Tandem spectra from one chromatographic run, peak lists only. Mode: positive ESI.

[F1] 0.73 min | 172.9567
m/z (Th),Intensity
88.969,11
89.940,3
90.903,35
90.948,7
98.984,39
105.935,22
106.979,2
107.950,4
108.914,4
113.964,8
114.972,2
117.990,8
122.019,20
123.945,21
125.961,4
128.951,59
131.930,46
131.974,3
132.004,8
136.001,6
146.961,41
149.940,100
149.961,7
150.014,32
167.951,6
167.972,3
169.977,2
172.956,4

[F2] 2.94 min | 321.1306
m/z (Th),Intensity
89.060,2
128.071,1
207.055,2
233.070,1
263.136,4
275.043,2
277.096,3
303.141,100
321.134,50

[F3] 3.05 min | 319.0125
m/z (Th),Intensity
261.131,93
319.013,100

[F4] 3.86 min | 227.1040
m/z (Th),Intensity
89.059,1
90.977,18
95.049,1
100.112,1
107.085,1
117.038,1
121.100,1
123.080,1
135.080,1
139.052,4
139.073,1
145.017,1
152.060,2
158.964,2
161.065,11
163.028,3
163.075,1
163.112,1
174.073,2
181.084,2
183.078,17
189.044,2
196.085,1
205.091,32
207.054,4
227.104,100

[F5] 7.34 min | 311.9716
m/z (Th),Intensity
112.991,7
131.002,11
149.012,6
158.997,3
172.956,100
173.959,3
174.953,11
177.007,4
195.018,5
213.028,2
264.934,6
282.945,5
302.950,2

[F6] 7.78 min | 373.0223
m/z (Th),Intensity
85.065,9
88.123,10
90.977,10
97.065,14
99.044,10
105.034,8
123.042,14
222.861,9
291.158,10
315.156,13
322.744,9
343.083,21
355.187,14
373.021,100

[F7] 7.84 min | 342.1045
m/z (Th),Intensity
266.015,3
266.999,2
268.978,9
282.046,4
283.030,3
284.026,14
285.010,35
292.031,3
303.020,4
308.062,8
324.094,100
342.104,10

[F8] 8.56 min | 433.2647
m/z (Th),Intensity
126.053,24
206.077,1
240.232,16
262.214,26
307.272,35
365.278,100
405.271,6
433.261,1

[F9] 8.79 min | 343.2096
m/z (Th),Intensity
95.084,2
105.070,13
107.085,1
109.064,1
109.100,2
163.075,1
183.174,2
240.232,100

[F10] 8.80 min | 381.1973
m/z (Th),Intensity
79.055,2
95.049,1
95.086,1
99.044,1
103.054,2
105.034,1
105.070,78
107.086,1
109.065,1
123.042,1
123.080,1
165.091,1
172.955,2
173.959,2
193.083,1
195.099,2
217.097,3
277.134,19
381.194,100

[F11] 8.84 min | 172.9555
m/z (Th),Intensity
80.993,2
84.984,2
95.086,1
97.008,2
99.003,11
99.081,3
104.009,3
108.984,1
109.065,1
109.101,1
122.019,60
126.995,1
127.075,4
128.002,2
132.004,21
145.036,2
145.101,1
149.941,2
150.014,98
162.971,1
172.955,100

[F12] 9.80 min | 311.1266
m/z (Th),Intensity
81.070,3
83.086,1
93.070,3
95.086,4
97.065,1
107.086,3
109.101,5
111.044,2
111.080,2
121.101,3
123.080,2
123.117,1
133.101,2
135.117,2
137.096,3
142.939,82
149.096,2
149.133,4
151.112,1
163.111,2
209.117,2
237.112,2
247.206,2
265.217,2
266.183,13
275.200,3
293.211,4
311.126,100

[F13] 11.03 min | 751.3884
m/z (Th),Intensity
239.087,1
587.413,1
631.439,13
751.391,100

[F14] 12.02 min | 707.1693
m/z (Th),Intensity
89.060,4
91.058,14
93.054,4
109.101,4
139.027,4
225.042,4
280.703,4
287.004,6
299.059,6
302.060,5
352.992,6
356.073,9
358.069,7
361.028,5
657.927,5
689.143,5
707.170,100

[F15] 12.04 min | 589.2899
m/z (Th),Intensity
85.065,1
123.080,8
124.084,2
181.122,4
182.126,2
223.064,2
341.266,22
367.283,2
369.261,2
385.180,7
453.168,1
507.366,100
509.373,6
589.292,42

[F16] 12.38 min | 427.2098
m/z (Th),Intensity
85.969,1
87.102,1
89.060,1
123.080,1
142.938,12
151.095,1
217.954,1
223.094,1
238.294,1
240.120,1
324.326,13
385.180,9
386.182,92
427.210,100

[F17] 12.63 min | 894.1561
m/z (Th),Intensity
91.057,100
114.073,9
118.949,8
146.944,19
149.045,32
167.056,83
223.064,30
225.043,35
227.023,10
239.095,22
268.981,7
281.052,12
283.030,8
285.011,50
299.062,79
344.977,37
355.071,43
357.051,19
359.028,49
371.101,9
415.038,38
418.995,22
460.953,21
475.006,33
478.962,10
493.012,7
549.022,9
563.076,17

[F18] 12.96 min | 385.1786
m/z (Th),Intensity
123.042,12
137.057,5
181.084,2
193.083,1
197.079,4
237.110,6
255.118,2
268.264,2
298.287,1
311.146,4
324.326,6
385.179,100

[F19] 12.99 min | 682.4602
m/z (Th),Intensity
93.070,4
121.102,3
127.846,3
151.112,5
157.120,4
173.132,3
193.818,3
262.184,3
367.109,8
423.171,15
439.205,6
479.236,29
497.246,15
535.297,48
553.307,9
591.360,65
609.369,18
647.424,100
665.435,9

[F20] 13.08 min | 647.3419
m/z (Th),Intensity
78.998,1
80.948,7
89.059,2
90.977,7
112.127,1
158.964,5
216.923,3
226.952,4
385.179,100
386.183,2
443.137,9
453.166,19
485.801,1
511.122,4
527.392,10
598.725,1
617.225,1
630.103,1
630.860,1
633.947,1
647.342,92

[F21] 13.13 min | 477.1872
m/z (Th),Intensity
83.035,2
90.977,2
194.936,3
199.020,3
220.936,3
262.921,4
264.874,3
319.889,2
353.049,2
355.067,4
363.071,2
367.066,2
369.081,6
375.094,3
379.088,2
383.097,5
391.102,6
393.117,7
395.135,3
409.114,13
411.128,33
413.145,48
431.155,100
436.162,11
449.165,39
454.170,26
472.182,3
477.188,4

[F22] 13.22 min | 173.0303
m/z (Th),Intensity
80.993,2
90.903,6
97.008,2
99.003,10
104.009,3
122.019,58
125.965,1
131.930,8
132.004,21
145.035,2
149.941,18
149.961,1
150.014,100
167.951,1
173.030,4

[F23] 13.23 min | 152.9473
m/z (Th),Intensity
79.018,4
79.997,7
88.004,16
88.023,7
88.952,14
89.002,100
91.009,3
93.070,3
97.010,6
98.007,30
100.015,27
101.011,13
102.022,7
107.001,3
109.019,3
111.020,3
111.080,4
111.968,60
112.018,24
115.964,5
117.960,21
118.967,4
129.979,18
130.017,13
133.974,3
135.970,11
140.976,11
148.027,2

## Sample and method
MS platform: Q Exactive
Study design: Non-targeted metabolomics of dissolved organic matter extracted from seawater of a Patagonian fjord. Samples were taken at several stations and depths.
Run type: blank
Project: DOM - Patagonia Fjord
